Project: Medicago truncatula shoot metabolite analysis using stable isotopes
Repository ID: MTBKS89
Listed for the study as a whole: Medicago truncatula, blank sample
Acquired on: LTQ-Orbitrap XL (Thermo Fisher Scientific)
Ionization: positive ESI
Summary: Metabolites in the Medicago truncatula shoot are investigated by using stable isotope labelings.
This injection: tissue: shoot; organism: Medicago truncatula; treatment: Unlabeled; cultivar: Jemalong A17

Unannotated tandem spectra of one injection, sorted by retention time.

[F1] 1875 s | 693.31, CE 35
661.38: 100, 570.08: 59, 675.38: 17, 660.73: 7, 674.76: 6, 538.14: 4, 643.43: 3, 649.69: 2, 381.35: 2, 629.29: 2, 631.16: 2, 415.39: 2, 649.09: 2, 389.27: 2, 676.54: 2, 647.27: 2, 536.21: 1, 512.27: 1

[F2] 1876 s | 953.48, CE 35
755.18: 100, 597.14: 62, 453.30: 26, 772.94: 16, 615.16: 14, 435.32: 14, 579.38: 12, 611.24: 11, 567.15: 5, 471.29: 4, 790.90: 4, 543.31: 3, 624.21: 3, 423.32: 3, 578.72: 3, 863.32: 2, 395.33: 2, 407.52: 2

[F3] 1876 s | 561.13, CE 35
313.13: 100, 295.17: 67, 543.16: 32, 355.17: 11, 285.20: 8, 525.01: 6, 315.27: 5, 257.27: 5, 421.22: 2, 517.36: 1, 506.90: 1

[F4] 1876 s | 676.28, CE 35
500.15: 100, 658.33: 55, 644.19: 49, 553.32: 42, 657.50: 34, 216.20: 29, 554.25: 28, 614.52: 23, 643.44: 21, 552.56: 17, 621.52: 17, 612.36: 15, 234.15: 14, 667.03: 14, 565.96: 11, 631.61: 11, 640.44: 11, 482.05: 10

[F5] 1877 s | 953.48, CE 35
756.12: 100, 598.12: 60, 580.42: 28, 755.11: 24, 597.12: 22, 454.32: 19, 579.60: 18, 435.30: 17, 936.11: 16, 616.52: 10, 436.34: 10, 922.39: 9, 869.43: 8, 453.35: 7, 470.92: 7, 825.31: 6, 545.33: 6, 937.79: 5

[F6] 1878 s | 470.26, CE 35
362.85: 100, 249.10: 29, 327.11: 26, 303.99: 23, 362.23: 19, 231.17: 17, 303.22: 14, 345.22: 12, 451.36: 5, 309.21: 4, 247.89: 4, 283.28: 4, 230.55: 3, 344.54: 3, 381.96: 3, 321.17: 2, 213.08: 2, 397.11: 2

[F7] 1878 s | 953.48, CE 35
755.32: 100, 597.22: 60, 453.36: 24, 611.16: 19, 615.03: 15, 435.50: 15, 579.05: 13, 567.33: 11, 865.24: 11, 822.00: 7, 579.66: 6, 528.89: 6, 773.09: 5, 935.62: 5, 471.41: 5, 407.40: 4, 395.49: 4, 425.34: 4

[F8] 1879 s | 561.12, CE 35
313.14: 100, 295.16: 70, 543.27: 34, 285.21: 7, 525.07: 6, 257.27: 5, 355.10: 4, 337.48: 4, 315.34: 4, 479.27: 3, 517.46: 3, 514.95: 2, 463.47: 2, 499.12: 2, 287.21: 2, 529.29: 2, 421.24: 2, 515.87: 2

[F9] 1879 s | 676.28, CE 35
658.40: 100, 644.44: 51, 553.41: 43, 632.40: 41, 639.88: 36, 500.03: 36, 648.49: 36, 659.48: 32, 360.25: 31, 578.37: 29, 643.83: 28, 614.11: 27, 420.00: 25, 631.66: 19, 667.41: 19, 373.41: 18, 584.15: 18, 582.37: 18

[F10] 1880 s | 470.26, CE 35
362.84: 100, 249.03: 28, 303.97: 25, 327.11: 25, 230.94: 21, 362.19: 18, 345.00: 18, 303.19: 14, 309.17: 5, 247.87: 4, 285.18: 2, 283.27: 2, 363.81: 2, 382.24: 2, 199.07: 2, 282.11: 2, 305.07: 2, 397.03: 2

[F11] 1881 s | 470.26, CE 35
363.92: 100, 362.81: 43, 328.15: 23, 304.03: 22, 249.04: 22, 304.97: 21, 250.15: 16, 230.99: 16, 327.09: 14, 232.14: 14, 346.05: 13, 453.18: 8, 427.38: 8, 248.05: 8, 302.98: 5, 310.17: 5, 383.05: 5, 345.01: 4

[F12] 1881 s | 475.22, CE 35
287.09: 100, 417.25: 72, 343.18: 26, 387.22: 15, 214.03: 11, 373.34: 9, 213.12: 8, 401.21: 8, 289.07: 4, 272.15: 3, 344.09: 2, 271.29: 2, 244.16: 2, 241.25: 2, 326.04: 1, 196.06: 1, 361.17: 1

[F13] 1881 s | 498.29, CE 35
304.02: 100, 310.14: 79, 292.07: 57, 303.27: 52, 410.30: 29, 247.98: 22, 309.27: 19, 236.98: 19, 286.05: 18, 294.95: 15, 249.11: 15, 409.62: 13, 219.11: 11, 247.33: 10, 313.26: 10, 231.12: 9, 159.86: 9, 314.26: 8

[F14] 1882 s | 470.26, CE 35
362.89: 100, 249.04: 28, 327.07: 27, 362.25: 24, 231.03: 22, 303.97: 22, 345.05: 15, 303.25: 14, 309.25: 6, 363.93: 5, 247.91: 4, 344.37: 4, 283.22: 3, 304.94: 2, 328.07: 2, 204.93: 2, 285.21: 2, 396.95: 2

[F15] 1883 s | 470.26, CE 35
363.99: 100, 362.98: 57, 328.12: 38, 249.04: 30, 304.92: 26, 230.93: 21, 250.06: 20, 304.10: 20, 346.12: 16, 232.04: 15, 327.05: 13, 345.11: 11, 303.35: 10, 310.32: 7, 427.20: 5, 284.29: 5, 286.26: 5, 247.86: 4

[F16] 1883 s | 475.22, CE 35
287.12: 100, 417.27: 69, 343.20: 24, 387.28: 14, 214.20: 12, 213.13: 8, 373.41: 7, 401.26: 6, 289.22: 4, 344.14: 3, 272.20: 2, 241.26: 2, 361.32: 1, 196.07: 1

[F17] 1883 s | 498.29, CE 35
303.98: 100, 310.12: 75, 292.18: 45, 303.30: 35, 410.32: 28, 247.90: 25, 219.00: 14, 236.97: 13, 286.05: 13, 249.03: 11, 231.11: 8, 199.90: 7, 309.01: 7, 409.66: 6, 160.08: 6, 295.01: 6, 366.31: 6, 141.98: 5

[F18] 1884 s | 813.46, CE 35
615.25: 100, 457.25: 59, 439.51: 51, 597.51: 23, 421.38: 19, 633.29: 12, 632.67: 12, 579.21: 9, 795.40: 5, 339.27: 4, 381.33: 4, 769.59: 3, 423.97: 3, 399.40: 3, 351.34: 3, 438.78: 2, 291.31: 2, 313.44: 2

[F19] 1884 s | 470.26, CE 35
362.78: 100, 249.00: 22, 327.06: 21, 304.01: 19, 231.05: 17, 303.22: 12, 345.21: 10, 309.21: 4, 247.90: 4, 363.93: 4, 283.26: 4, 344.55: 3, 285.06: 2, 282.27: 2, 305.00: 2, 380.25: 2, 382.06: 2, 145.11: 2

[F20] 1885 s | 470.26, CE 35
364.01: 100, 363.13: 68, 248.97: 28, 328.11: 26, 303.99: 26, 304.97: 24, 250.13: 23, 346.10: 22, 231.01: 21, 232.14: 20, 345.00: 13, 327.22: 10, 303.27: 7, 248.26: 6, 362.25: 6, 381.21: 5, 310.33: 5, 284.47: 4

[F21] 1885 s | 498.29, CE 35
303.95: 100, 310.13: 53, 303.29: 46, 292.10: 38, 247.83: 27, 410.22: 26, 309.53: 19, 236.87: 13, 286.10: 11, 249.10: 11, 219.21: 7, 285.25: 7, 231.11: 7, 295.06: 7, 367.09: 6, 160.07: 6, 142.02: 5, 229.99: 5

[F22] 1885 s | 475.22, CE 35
287.16: 100, 417.25: 76, 343.22: 24, 387.23: 15, 214.06: 11, 213.18: 9, 373.35: 8, 401.22: 7, 289.20: 4, 272.14: 3, 344.10: 3, 241.28: 2, 196.04: 1, 361.19: 1, 243.23: 1, 271.08: 1, 244.15: 1

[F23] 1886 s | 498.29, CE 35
304.01: 100, 310.00: 85, 303.34: 57, 305.01: 41, 292.10: 39, 247.89: 29, 311.07: 28, 293.15: 26, 249.09: 25, 410.10: 23, 411.16: 20, 237.00: 19, 481.36: 16, 286.06: 15, 218.97: 15, 455.37: 15, 367.09: 13, 294.59: 10

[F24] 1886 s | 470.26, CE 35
362.77: 100, 327.01: 25, 248.96: 24, 303.97: 20, 231.01: 16, 345.06: 13, 303.26: 12, 247.84: 5, 363.70: 5, 309.19: 4, 283.21: 3, 282.10: 2, 230.34: 2, 213.12: 2, 382.13: 2, 285.13: 2, 321.07: 2, 204.92: 2

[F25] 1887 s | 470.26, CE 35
363.83: 100, 362.78: 32, 328.14: 27, 249.09: 22, 304.94: 21, 304.07: 17, 345.98: 15, 250.14: 14, 230.99: 14, 327.19: 11, 231.98: 11, 303.36: 8, 345.11: 6, 310.23: 6, 248.21: 5, 453.23: 5, 309.13: 4, 284.41: 3

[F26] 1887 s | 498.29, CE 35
304.05: 100, 310.14: 71, 303.30: 50, 292.07: 42, 247.80: 32, 410.16: 31, 309.33: 14, 237.01: 14, 249.03: 12, 219.12: 9, 285.96: 8, 367.09: 8, 294.94: 7, 159.99: 7, 229.81: 7, 141.99: 7, 362.82: 6, 314.29: 6

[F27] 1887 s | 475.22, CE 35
287.14: 100, 417.30: 69, 343.24: 23, 387.28: 15, 214.09: 11, 213.18: 8, 401.27: 8, 373.40: 7, 272.14: 3, 289.24: 3, 344.09: 2, 196.04: 1, 241.25: 1, 326.02: 1, 244.07: 1

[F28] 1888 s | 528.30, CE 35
307.09: 100, 403.05: 95, 493.09: 64, 289.11: 40, 385.19: 28, 510.21: 25, 436.90: 23, 510.98: 21, 420.79: 20, 163.10: 19, 361.17: 16, 283.19: 15, 306.38: 14, 204.94: 13, 362.92: 12, 271.00: 12, 496.15: 11, 325.10: 10

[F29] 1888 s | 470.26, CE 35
362.84: 100, 249.07: 25, 327.05: 24, 230.98: 21, 304.06: 20, 344.98: 18, 303.29: 18, 362.10: 13, 309.33: 6, 363.84: 5, 248.15: 5, 283.29: 3, 285.06: 3, 380.22: 3, 397.06: 3, 282.22: 3, 321.02: 2, 305.04: 2

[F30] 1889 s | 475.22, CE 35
287.11: 100, 417.27: 72, 343.19: 25, 387.29: 15, 214.16: 11, 373.36: 8, 213.08: 8, 401.25: 7, 289.22: 3, 344.07: 3, 272.07: 3, 326.03: 2, 241.22: 2, 271.22: 1, 361.29: 1, 244.14: 1, 196.12: 1, 413.29: 1

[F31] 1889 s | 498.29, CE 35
303.96: 100, 310.10: 77, 303.29: 65, 292.17: 49, 410.20: 38, 247.87: 33, 425.37: 24, 249.17: 17, 314.20: 15, 309.09: 15, 481.15: 14, 286.05: 12, 236.88: 11, 313.29: 11, 480.38: 10, 160.04: 10, 219.10: 10, 231.09: 9

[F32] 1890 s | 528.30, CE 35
306.99: 100, 403.04: 92, 493.16: 51, 289.08: 32, 510.82: 29, 437.15: 23, 162.97: 22, 385.13: 20, 421.03: 19, 283.20: 13, 324.87: 13, 420.22: 12, 204.79: 12, 496.35: 10, 510.21: 10, 362.63: 9, 419.08: 8, 271.01: 7

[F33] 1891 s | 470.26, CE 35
362.80: 100, 249.03: 27, 303.87: 26, 327.07: 23, 231.11: 17, 345.04: 17, 303.11: 10, 361.99: 8, 309.26: 6, 247.91: 6, 381.93: 4, 363.82: 4, 283.18: 4, 397.07: 3, 304.98: 2, 285.18: 2, 321.00: 2, 451.16: 2

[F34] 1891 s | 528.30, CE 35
306.98: 100, 403.14: 91, 493.18: 37, 510.25: 37, 289.01: 29, 420.57: 19, 162.95: 19, 437.00: 16, 496.26: 14, 511.02: 12, 385.05: 11, 283.16: 10, 361.03: 8, 492.45: 8, 204.95: 7, 483.39: 7, 379.10: 7, 343.17: 6

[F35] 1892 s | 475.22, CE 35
287.09: 100, 417.20: 59, 343.23: 24, 387.24: 12, 214.02: 11, 373.22: 9, 213.07: 7, 401.31: 5, 457.35: 3, 289.19: 3, 344.02: 3, 272.24: 3, 354.19: 3, 429.10: 2, 243.83: 2, 271.51: 2, 419.25: 2, 367.17: 2

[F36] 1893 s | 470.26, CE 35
362.95: 100, 327.03: 34, 249.00: 32, 345.02: 31, 304.05: 24, 230.97: 21, 303.34: 20, 362.24: 19, 248.15: 8, 309.34: 7, 363.97: 6, 451.18: 5, 204.98: 4, 283.22: 4, 396.82: 4, 425.34: 3, 453.29: 3, 379.02: 3

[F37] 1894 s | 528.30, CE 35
403.04: 100, 307.13: 77, 510.09: 76, 492.99: 71, 288.97: 34, 385.28: 26, 496.17: 25, 323.31: 23, 498.54: 22, 207.20: 22, 306.51: 20, 324.88: 17, 484.45: 15, 510.99: 15, 468.30: 14, 465.43: 14, 482.57: 14, 464.43: 13

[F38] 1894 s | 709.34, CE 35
533.37: 100, 691.37: 4, 471.47: 2, 663.27: 2, 469.42: 1, 515.38: 1, 676.99: 1, 487.36: 1

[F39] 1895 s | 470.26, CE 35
362.92: 100, 345.01: 73, 249.08: 50, 304.01: 48, 327.05: 45, 230.99: 36, 303.28: 30, 362.28: 22, 247.91: 12, 309.27: 12, 204.91: 9, 397.01: 7, 283.25: 7, 282.16: 6, 451.33: 6, 379.10: 6, 407.18: 5, 346.12: 5

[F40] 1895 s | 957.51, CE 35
455.58: 100, 910.97: 85, 929.48: 79, 913.21: 71, 480.12: 69, 739.63: 62, 856.22: 58, 827.02: 55, 810.24: 54, 811.59: 50, 831.39: 50, 805.34: 49, 939.51: 48, 556.34: 48, 322.83: 47, 802.45: 47, 809.45: 46, 902.33: 44

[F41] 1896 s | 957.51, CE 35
614.36: 100, 812.26: 48, 915.28: 41, 930.76: 39, 796.61: 38, 876.28: 36, 556.76: 34, 741.80: 34, 907.68: 33, 873.19: 33, 921.77: 33, 403.41: 32, 632.10: 28, 567.53: 27, 339.09: 26, 828.53: 22, 940.57: 22, 631.20: 21

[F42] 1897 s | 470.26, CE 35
362.83: 100, 345.02: 99, 248.96: 45, 304.02: 38, 327.09: 37, 303.31: 36, 231.02: 27, 309.14: 12, 204.79: 10, 248.14: 10, 396.97: 9, 379.10: 8, 321.02: 7, 201.11: 5, 212.92: 4, 381.98: 4, 282.23: 4, 283.20: 4

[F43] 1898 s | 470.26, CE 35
346.19: 100, 363.88: 82, 328.16: 62, 304.22: 56, 249.02: 44, 305.01: 43, 345.33: 43, 363.11: 34, 250.09: 33, 231.03: 31, 453.33: 25, 327.15: 20, 310.35: 20, 303.23: 18, 232.09: 17, 397.75: 13, 283.15: 11, 362.46: 11

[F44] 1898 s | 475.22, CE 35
287.12: 100, 417.31: 65, 343.15: 26, 387.31: 15, 214.15: 14, 373.41: 10, 213.10: 8, 344.10: 3, 401.34: 3, 241.14: 3, 325.90: 2, 289.12: 1, 272.11: 1, 196.03: 1

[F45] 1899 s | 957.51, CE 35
456.33: 100, 940.39: 93, 912.42: 43, 914.38: 41, 895.54: 35, 613.52: 34, 781.61: 34, 941.44: 33, 438.67: 33, 740.51: 32, 536.24: 31, 796.58: 30, 874.45: 29, 907.94: 26, 631.77: 25, 682.43: 24, 750.50: 24, 627.28: 21

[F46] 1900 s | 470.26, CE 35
345.07: 100, 362.96: 71, 303.72: 70, 327.10: 38, 249.18: 33, 231.02: 28, 362.35: 22, 248.46: 18, 309.34: 11, 397.02: 8, 379.03: 8, 205.14: 7, 321.00: 7, 302.84: 6, 199.21: 5, 285.25: 5, 282.19: 5, 283.16: 5

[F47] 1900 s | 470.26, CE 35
346.16: 100, 363.85: 81, 304.01: 52, 362.86: 45, 328.12: 44, 304.95: 42, 345.07: 42, 248.95: 41, 250.10: 29, 303.31: 29, 231.03: 26, 232.08: 23, 327.11: 18, 310.29: 13, 247.81: 12, 397.99: 8, 453.40: 8, 283.30: 8

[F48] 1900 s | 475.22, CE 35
287.15: 100, 417.28: 59, 343.21: 27, 387.35: 13, 214.15: 11, 213.20: 8, 373.33: 8, 344.13: 2, 401.20: 2, 326.03: 2, 241.22: 1, 289.11: 1, 272.10: 1, 196.18: 1

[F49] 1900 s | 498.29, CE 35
303.98: 100, 310.08: 49, 292.16: 43, 303.22: 35, 247.92: 32, 410.19: 31, 249.13: 16, 309.28: 16, 285.95: 15, 237.04: 12, 294.98: 9, 218.98: 8, 229.99: 7, 395.20: 7, 335.12: 6, 285.17: 6, 142.13: 6, 231.13: 5

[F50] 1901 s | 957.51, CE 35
811.16: 100, 827.38: 78, 613.58: 53, 911.73: 51, 914.82: 45, 781.28: 43, 631.13: 36, 681.65: 32, 759.24: 29, 398.43: 29, 619.43: 29, 726.07: 28, 657.37: 27, 351.16: 24, 590.46: 24, 525.51: 23, 939.53: 22, 419.73: 21

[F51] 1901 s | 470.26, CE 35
345.01: 100, 362.80: 93, 249.03: 49, 303.96: 48, 327.05: 39, 303.27: 38, 231.06: 31, 204.81: 11, 309.23: 9, 248.10: 9, 396.81: 8, 378.99: 6, 321.07: 6, 285.08: 5, 346.13: 5, 282.13: 5, 199.23: 5, 283.16: 5

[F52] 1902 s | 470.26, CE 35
346.10: 100, 363.84: 98, 303.79: 58, 304.91: 57, 345.16: 48, 328.14: 41, 362.76: 36, 231.09: 34, 248.99: 34, 249.96: 24, 327.03: 18, 232.05: 17, 310.18: 15, 248.23: 11, 397.56: 8, 322.04: 7, 379.70: 7, 283.24: 7

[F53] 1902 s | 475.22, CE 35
287.16: 100, 417.27: 61, 343.16: 26, 387.19: 13, 214.13: 12, 373.32: 9, 213.08: 7, 344.17: 4, 401.24: 3, 241.20: 2, 289.21: 2, 325.98: 1, 196.17: 1, 361.27: 1

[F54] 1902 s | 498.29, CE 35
304.02: 100, 310.08: 54, 292.09: 39, 410.09: 30, 303.32: 30, 247.92: 27, 309.38: 18, 249.08: 14, 285.97: 12, 236.77: 11, 219.10: 10, 159.92: 8, 295.06: 8, 367.00: 6, 142.04: 6, 229.96: 6, 345.12: 5, 231.13: 5

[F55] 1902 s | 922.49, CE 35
433.27: 100, 434.22: 34, 878.69: 25, 795.47: 25, 803.19: 25, 673.78: 23, 789.83: 23, 824.64: 22, 510.95: 22, 665.09: 20, 497.42: 19, 825.54: 15, 647.24: 14, 512.53: 13, 697.43: 12, 879.74: 12, 904.49: 12, 814.32: 11

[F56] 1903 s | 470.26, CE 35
362.83: 100, 345.00: 96, 303.98: 47, 327.02: 41, 231.01: 32, 303.23: 32, 249.11: 32, 248.45: 21, 309.28: 13, 205.05: 7, 321.12: 6, 283.17: 5, 199.19: 5, 201.15: 5, 379.04: 5, 397.19: 4, 282.09: 4, 305.01: 4

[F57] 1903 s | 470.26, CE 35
346.18: 100, 363.96: 93, 328.13: 50, 304.92: 49, 345.11: 48, 249.08: 47, 362.80: 45, 304.04: 39, 250.12: 29, 230.98: 29, 232.16: 22, 303.42: 22, 326.96: 20, 310.30: 17, 453.56: 16, 397.98: 12, 284.17: 12, 248.27: 12

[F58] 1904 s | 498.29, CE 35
303.93: 100, 310.07: 57, 292.07: 45, 247.86: 38, 410.19: 34, 303.24: 24, 236.79: 15, 286.00: 13, 199.75: 12, 249.01: 12, 367.15: 11, 309.10: 10, 218.96: 9, 231.18: 8, 294.63: 7, 345.05: 7, 229.99: 6, 205.02: 5

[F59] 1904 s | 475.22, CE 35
287.15: 100, 417.25: 57, 343.20: 25, 387.25: 13, 214.13: 11, 373.38: 9, 213.08: 7, 401.26: 3, 344.22: 3, 241.20: 2, 272.20: 2, 289.28: 1

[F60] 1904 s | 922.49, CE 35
904.38: 100, 678.12: 71, 790.00: 56, 769.92: 53, 433.14: 49, 565.97: 34, 860.72: 31, 407.58: 27, 665.23: 23, 403.52: 21, 690.94: 21, 750.62: 21, 679.22: 21, 877.40: 19, 377.28: 17, 597.24: 17, 434.21: 17, 905.59: 16
